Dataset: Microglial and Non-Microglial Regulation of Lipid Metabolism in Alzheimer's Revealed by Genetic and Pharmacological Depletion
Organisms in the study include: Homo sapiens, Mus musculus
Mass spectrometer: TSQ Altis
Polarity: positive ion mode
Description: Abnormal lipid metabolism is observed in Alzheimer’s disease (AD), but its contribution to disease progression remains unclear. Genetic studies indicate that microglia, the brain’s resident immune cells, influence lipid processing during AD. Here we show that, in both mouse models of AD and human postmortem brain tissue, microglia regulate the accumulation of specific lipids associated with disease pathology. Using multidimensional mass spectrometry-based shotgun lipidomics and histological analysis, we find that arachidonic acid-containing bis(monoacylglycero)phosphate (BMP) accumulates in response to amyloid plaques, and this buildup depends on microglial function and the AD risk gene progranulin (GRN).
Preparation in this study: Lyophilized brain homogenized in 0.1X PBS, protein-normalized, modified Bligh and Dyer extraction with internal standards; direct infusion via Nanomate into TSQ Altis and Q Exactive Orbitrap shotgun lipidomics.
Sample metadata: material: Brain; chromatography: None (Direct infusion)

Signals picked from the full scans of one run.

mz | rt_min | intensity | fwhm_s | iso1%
862.0 | 6.03 | 2.6e5 | 8 | -
829.8 | 6.05 | 3.5e5 | 10 | -
942.1 | 6.05 | 3.4e5 | 18 | -
698.1 | 6.05 | 3.1e5 | 12 | -
827.7 | 6.05 | 2.8e5 | 5 | -
678.1 | 6.05 | 2.7e5 | 9 | -
851.9 | 6.05 | 2.1e5 | 5 | -
903.0 | 6.06 | 4.1e5 | 9 | -
611.5 | 6.06 | 3.5e5 | 11 | -
900.6 | 6.06 | 3.5e5 | 59 | -
614.5 | 6.06 | 3.4e5 | 16 | -
889.4 | 6.06 | 3.2e5 | 18 | -
967.9 | 6.06 | 3.0e5 | 6 | -
997.0 | 6.06 | 2.9e5 | 38 | -
939.8 | 6.06 | 2.8e5 | 10 | -
923.7 | 6.06 | 2.6e5 | 10 | -
953.1 | 6.07 | 4.0e5 | 11 | -
653.4 | 6.07 | 3.8e5 | 11 | -
908.4 | 6.07 | 3.4e5 | 35 | -
888.1 | 6.07 | 3.3e5 | 11 | -
869.1 | 6.07 | 3.3e5 | 13 | -
895.0 | 6.07 | 3.2e5 | 14 | -
643.1 | 6.07 | 2.8e5 | 10 | -
863.6 | 6.09 | 3.9e5 | 22 | -
958.1 | 6.09 | 3.3e5 | 19 | -
707.0 | 6.09 | 3.2e5 | 7 | -
662.6 | 6.10 | 3.7e5 | 25 | -
987.2 | 6.10 | 3.5e5 | 51 | -
935.6 | 6.10 | 3.4e5 | 23 | -
726.9 | 6.10 | 3.4e5 | 9 | -
708.0 | 6.10 | 3.1e5 | 16 | -
963.4 | 6.10 | 2.9e5 | 25 | -
647.6 | 6.10 | 2.6e5 | 10 | -
995.2 | 6.10 | 2.6e5 | 10 | -
943.9 | 6.11 | 4.0e5 | 11 | -
605.3 | 6.11 | 3.8e5 | 9 | -
853.8 | 6.11 | 3.5e5 | 12 | -
661.6 | 6.11 | 3.5e5 | 19 | -
980.0 | 6.11 | 3.3e5 | 13 | -
974.4 | 6.11 | 3.3e5 | 29 | -
